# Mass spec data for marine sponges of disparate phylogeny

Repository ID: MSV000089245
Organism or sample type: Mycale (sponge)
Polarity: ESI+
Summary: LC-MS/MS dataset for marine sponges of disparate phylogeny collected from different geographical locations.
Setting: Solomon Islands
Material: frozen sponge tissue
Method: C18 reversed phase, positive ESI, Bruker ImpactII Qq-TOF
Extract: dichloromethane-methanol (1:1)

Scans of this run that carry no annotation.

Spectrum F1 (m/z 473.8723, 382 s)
strong (>30%): 473.8732
medium (5-30%): 471.8752 102.0547 117.0782

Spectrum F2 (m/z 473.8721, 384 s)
strong (>30%): 473.8726
medium (5-30%): 471.8748 102.0546 117.0781
weak (<5%): 130.0858 263.8601 103.0580 344.7765 342.7798

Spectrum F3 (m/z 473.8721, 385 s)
strong (>30%): 473.8726 471.8747
medium (5-30%): 102.0547 117.0779
weak (<5%): 130.0853

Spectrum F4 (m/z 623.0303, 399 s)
strong (>30%): 623.0314 540.0064 477.9897 393.9704 558.0153
medium (5-30%): 475.9936 455.9886 413.9768 415.9740

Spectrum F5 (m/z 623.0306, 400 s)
strong (>30%): 623.0314 540.0063 393.9702 477.9911 558.0167
medium (5-30%): 455.9882 475.9913 415.9728 413.9785 331.9544

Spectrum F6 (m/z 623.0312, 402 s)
strong (>30%): 623.0327 540.0065 558.0167 477.9903 475.9934
medium (5-30%): 393.9710 455.9873 413.9777 331.9534 415.9731 289.9427

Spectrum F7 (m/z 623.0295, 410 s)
strong (>30%): 623.0334 540.0059 477.9899 393.9698
medium (5-30%): 475.9938 558.0178 455.9865 413.9753 415.9729 565.7604 331.9543

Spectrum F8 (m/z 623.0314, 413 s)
strong (>30%): 623.0327 540.0073 477.9890 558.0170 475.9931 393.9713
medium (5-30%): 455.9885 413.9771 415.9736 331.9532 351.9610 541.0101

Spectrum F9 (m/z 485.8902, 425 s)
strong (>30%): 485.8905 116.0703
medium (5-30%): 131.0936 342.7781
weak (<5%): 144.1011 261.8621 289.8754 288.8833 263.8607 290.8818 287.8773 368.7932 117.0732 340.7815 349.8964 286.8679

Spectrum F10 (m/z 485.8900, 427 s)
strong (>30%): 485.8904 116.0703
medium (5-30%): 131.0940
weak (<5%): 342.7785 144.1012 261.8618 289.8753 263.8605 290.8835 368.7943 288.8845 287.8774

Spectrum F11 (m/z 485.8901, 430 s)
strong (>30%): 485.8911 116.0705
medium (5-30%): 131.0945

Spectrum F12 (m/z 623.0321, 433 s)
strong (>30%): 623.0319 540.0067 393.9704 475.9937 477.9900
medium (5-30%): 558.0162 413.9751 455.9879 415.9737 331.9545
